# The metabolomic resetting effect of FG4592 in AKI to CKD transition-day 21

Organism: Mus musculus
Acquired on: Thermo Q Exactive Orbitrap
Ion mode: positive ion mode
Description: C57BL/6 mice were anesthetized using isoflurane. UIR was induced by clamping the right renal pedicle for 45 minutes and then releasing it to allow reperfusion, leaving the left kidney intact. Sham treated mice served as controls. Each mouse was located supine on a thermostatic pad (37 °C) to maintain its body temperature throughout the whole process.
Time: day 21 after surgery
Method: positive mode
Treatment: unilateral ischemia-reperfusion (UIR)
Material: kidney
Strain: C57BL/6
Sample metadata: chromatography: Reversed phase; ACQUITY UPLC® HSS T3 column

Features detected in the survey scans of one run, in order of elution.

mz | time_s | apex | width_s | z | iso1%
177.1 | 330 | 4.2e5 | 5 | - | -
208.1 | 330 | 3.4e5 | 14 | - | -
285.1 | 332 | 2.9e6 | 6 | 1 | 6
153.0 | 332 | 2.0e6 | 11 | 1 | 9
98.5 | 332 | 1.3e6 | 56 | - | -
166.1 | 332 | 9.5e5 | 8 | - | -
126.1 | 332 | 6.6e5 | 9 | - | -
99.5 | 332 | 3.5e5 | 219 | - | -
307.1 | 332 | 1.7e5 | 12 | - | -
123.1 | 333 | 1.5e6 | 18 | - | -
128.1 | 333 | 9.7e5 | 9 | - | -
102.0 | 333 | 4.2e5 | 23 | - | -
119.1 | 333 | 4.0e5 | 31 | - | -
151.1 | 333 | 4.0e5 | 6 | - | -
115.0 | 333 | 3.8e5 | 58 | - | -
282.1 | 333 | 3.7e5 | 9 | - | -
100.1 | 333 | 2.4e5 | 15 | - | -
156.1 | 333 | 2.3e5 | 46 | - | -
276.1 | 333 | 2.0e5 | 11 | - | -
127.0 | 335 | 1.6e6 | 6 | 1 | 15
326.2 | 335 | 5.8e5 | 9 | - | -
169.1 | 335 | 3.2e5 | 29 | - | -
170.1 | 335 | 2.0e5 | 36 | - | -
130.0 | 335 | 2.0e5 | 71 | - | -
168.1 | 335 | 1.9e5 | 8 | - | -
297.0 | 336 | 3.6e6 | 8 | - | -
171.1 | 336 | 2.1e6 | 9 | - | -
194.1 | 336 | 2.0e6 | 21 | - | -
83.1 | 336 | 1.4e6 | 38 | - | -
217.2 | 336 | 6.3e5 | 14 | - | -
208.1 | 336 | 4.8e5 | 6 | - | -
156.0 | 336 | 4.3e5 | 11 | - | -
264.1 | 336 | 3.5e5 | 8 | - | -
299.0 | 336 | 2.8e5 | 8 | 1 | 20
319.0 | 336 | 2.8e5 | 8 | - | -
269.0 | 336 | 2.7e5 | 8 | - | -
247.1 | 338 | 1.7e6 | 8 | 1 | 15
127.0 | 338 | 1.7e6 | 15 | - | -
190.0 | 338 | 8.5e5 | 6 | 1 | 14
251.1 | 338 | 7.7e5 | 6 | 1 | 13
126.1 | 338 | 7.3e5 | 13 | - | -
136.1 | 338 | 6.9e5 | 19 | - | -
272.2 | 338 | 5.0e5 | 4 | - | -
138.1 | 338 | 4.5e5 | 6 | - | -
281.2 | 338 | 3.5e5 | 15 | - | -
263.1 | 338 | 3.0e5 | 11 | - | -
187.1 | 338 | 2.9e5 | 16 | - | -
310.2 | 338 | 2.8e5 | 10 | - | -
269.1 | 338 | 2.0e5 | 8 | - | -
210.1 | 339 | 3.5e6 | 6 | 1 | 14
205.1 | 339 | 2.3e6 | 20 | 1 | 13
250.1 | 339 | 9.0e5 | 11 | 1 | 14
151.1 | 339 | 6.7e5 | 17 | - | -
90.5 | 339 | 4.7e5 | 16 | - | -
140.1 | 339 | 4.2e5 | 26 | - | -
160.1 | 339 | 2.3e5 | 24 | - | -
110.5 | 339 | 1.9e5 | 23 | - | -
89.5 | 339 | 1.9e5 | 41 | - | -
283.1 | 339 | 1.8e5 | 14 | - | -
171.1 | 341 | 2.1e6 | 12 | - | -
298.1 | 341 | 8.3e5 | 5 | - | -
166.1 | 342 | 3.1e6 | 6 | - | -
279.1 | 342 | 1.7e6 | 7 | - | -
120.1 | 342 | 1.5e6 | 9 | - | -
144.1 | 342 | 9.9e5 | 24 | - | -
138.1 | 342 | 6.8e5 | 9 | - | -
111.1 | 342 | 6.2e5 | 50 | - | -
222.1 | 342 | 5.5e5 | 22 | - | -
160.1 | 342 | 2.2e5 | 27 | - | -
127.1 | 344 | 1.6e6 | 13 | - | -
156.0 | 344 | 4.6e5 | 12 | - | -
138.1 | 344 | 4.5e5 | 27 | - | -
146.1 | 344 | 4.3e5 | 23 | - | -
209.1 | 344 | 3.0e5 | 12 | - | -
171.1 | 344 | 2.0e5 | 35 | - | -
262.1 | 344 | 1.8e5 | 7 | - | -
118.1 | 345 | 3.0e6 | 6 | 1 | 13
278.1 | 345 | 7.7e5 | 9 | - | -
129.1 | 345 | 4.3e5 | 20 | - | -
249.1 | 345 | 4.2e5 | 124 | - | -
209.1 | 345 | 4.1e5 | 7 | - | -
92.7 | 345 | 2.8e5 | 6 | - | -
133.1 | 345 | 2.6e5 | 7 | - | -
195.1 | 345 | 2.5e5 | 7 | - | -
192.1 | 345 | 2.2e5 | 23 | - | -
103.1 | 347 | 2.9e6 | 7 | - | -
98.5 | 347 | 1.4e6 | 7 | - | -
190.1 | 347 | 1.0e6 | 6 | - | -
93.1 | 347 | 7.6e5 | 10 | - | -
107.1 | 347 | 6.2e5 | 6 | - | -
221.1 | 347 | 5.8e5 | 7 | - | -
129.1 | 347 | 4.5e5 | 10 | - | -
91.1 | 347 | 4.4e5 | 4 | - | -
148.1 | 347 | 3.4e5 | 9 | - | -
154.1 | 347 | 2.6e5 | 13 | - | -
277.1 | 347 | 2.4e5 | 30 | - | -
170.1 | 347 | 1.9e5 | 20 | - | -
103.1 | 348 | 3.1e6 | 7 | - | -
286.2 | 348 | 3.1e6 | 5 | 1 | 15
120.1 | 348 | 1.9e6 | 6 | 1 | 13
444.2 | 348 | 1.6e6 | 7 | 1 | 34
207.1 | 348 | 1.4e6 | 7 | - | -
224.1 | 348 | 1.1e6 | 13 | - | -
144.1 | 348 | 1.1e6 | 9 | - | -
107.0 | 348 | 9.1e5 | 7 | - | -
199.2 | 348 | 8.1e5 | 20 | - | -
350.1 | 348 | 7.5e5 | 6 | - | -
230.1 | 348 | 6.6e5 | 6 | - | -
162.1 | 348 | 6.5e5 | 7 | - | -
208.1 | 348 | 5.9e5 | 13 | 1 | 13
119.1 | 348 | 4.3e5 | 7 | - | -
232.2 | 348 | 3.2e5 | 6 | - | -
152.1 | 348 | 3.1e5 | 29 | - | -
142.0 | 348 | 2.7e5 | 12 | - | -
148.1 | 348 | 2.5e5 | 20 | - | -
161.1 | 348 | 2.3e5 | 9 | - | -
127.0 | 350 | 1.7e6 | 18 | - | -
167.1 | 350 | 1.5e6 | 7 | 1 | 10
126.1 | 350 | 7.7e5 | 32 | - | -
190.1 | 350 | 7.3e5 | 6 | - | -
303.1 | 350 | 3.2e5 | 11 | - | -
155.1 | 350 | 2.7e5 | 7 | - | -
192.1 | 350 | 2.6e5 | 29 | - | -
153.1 | 350 | 2.3e5 | 276 | - | -
409.1 | 350 | 2.1e5 | 12 | - | -
113.0 | 351 | 1.4e6 | 8 | - | -
290.2 | 351 | 1.2e6 | 8 | - | -
240.1 | 351 | 7.5e5 | 8 | - | -
172.1 | 351 | 7.5e5 | 8 | - | -
138.1 | 351 | 3.8e5 | 6 | - | -
119.1 | 351 | 3.6e5 | 23 | - | -
174.1 | 351 | 2.6e5 | 12 | - | -
286.1 | 351 | 2.1e5 | 11 | - | -
160.1 | 351 | 2.0e5 | 23 | - | -
106.0 | 351 | 1.8e5 | 55 | - | -
285.1 | 351 | 1.8e5 | 6 | - | -
221.1 | 353 | 4.4e5 | 35 | - | -
142.0 | 353 | 3.2e5 | 60 | - | -
122.1 | 353 | 1.9e5 | 9 | - | -
154.1 | 353 | 1.8e5 | 18 | - | -
123.1 | 354 | 1.5e6 | 18 | - | -
102.1 | 354 | 1.3e6 | 26 | 1 | 8
224.1 | 354 | 8.7e5 | 6 | - | -
129.1 | 354 | 4.0e5 | 8 | - | -
125.1 | 354 | 2.4e5 | 6 | - | -
169.1 | 354 | 2.4e5 | 17 | - | -
155.1 | 354 | 2.1e5 | 15 | - | -
117.0 | 354 | 1.9e5 | 14 | - | -
324.2 | 356 | 3.3e6 | 9 | 1 | 23
171.1 | 356 | 2.1e6 | 17 | 1 | 11
102.1 | 356 | 1.7e6 | 8 | 1 | 6
146.1 | 356 | 1.4e6 | 6 | 1 | 4
302.2 | 356 | 1.0e6 | 6 | - | -
281.2 | 356 | 3.5e5 | 8 | - | -
137.0 | 357 | 2.9e6 | 45 | 1 | 16
297.1 | 357 | 1.5e6 | 8 | 1 | 15
311.1 | 357 | 1.3e6 | 6 | - | -
167.0 | 357 | 3.1e5 | 14 | - | -
206.1 | 357 | 3.1e5 | 20 | - | -
110.1 | 357 | 2.6e5 | 34 | - | -
152.1 | 357 | 2.4e5 | 31 | - | -
199.1 | 357 | 1.8e5 | 55 | - | -
127.0 | 359 | 1.5e6 | 20 | 1 | 13
194.1 | 359 | 1.2e6 | 15 | - | -
190.0 | 359 | 1.1e6 | 26 | 1 | 7
144.1 | 359 | 8.7e5 | 9 | - | -
224.1 | 359 | 6.3e5 | 9 | 1 | 18
130.1 | 359 | 5.8e5 | 24 | 1 | 12
230.1 | 359 | 3.7e5 | 6 | - | -
153.1 | 359 | 3.4e5 | 9 | - | -
99.1 | 359 | 3.0e5 | 34 | - | -
171.1 | 359 | 2.3e5 | 20 | - | -
153.1 | 359 | 2.2e5 | 42 | - | -
185.1 | 359 | 2.0e5 | 35 | - | -
384.1 | 360 | 2.6e6 | 6 | 1 | 15
298.1 | 360 | 1.5e6 | 8 | 1 | 17
102.1 | 360 | 9.7e5 | 6 | - | -
144.1 | 360 | 6.3e5 | 6 | - | -
111.1 | 360 | 5.6e5 | 12 | - | -
252.1 | 360 | 4.8e5 | 6 | - | -
158.1 | 360 | 4.8e5 | 32 | - | -
160.1 | 360 | 2.9e5 | 29 | - | -
258.1 | 360 | 2.8e5 | 6 | - | -
222.1 | 360 | 2.7e5 | 35 | - | -
181.1 | 360 | 2.1e5 | 5 | - | -
240.2 | 362 | 2.4e6 | 6 | - | -
195.1 | 362 | 1.8e6 | 6 | - | -
220.1 | 362 | 1.1e6 | 6 | - | -
312.1 | 362 | 1.1e6 | 6 | - | -
144.1 | 362 | 8.4e5 | 29 | - | -
217.1 | 362 | 8.1e5 | 6 | - | -
273.2 | 362 | 6.8e5 | 9 | - | -
114.1 | 362 | 6.1e5 | 21 | - | -
227.1 | 362 | 4.6e5 | 6 | - | -
180.1 | 362 | 3.7e5 | 6 | - | -
226.1 | 362 | 3.5e5 | 12 | - | -
137.1 | 362 | 2.6e5 | 23 | - | -
154.0 | 362 | 2.5e5 | 29 | - | -
152.1 | 362 | 2.0e5 | 5 | - | -
342.1 | 363 | 3.4e6 | 8 | 1 | 16
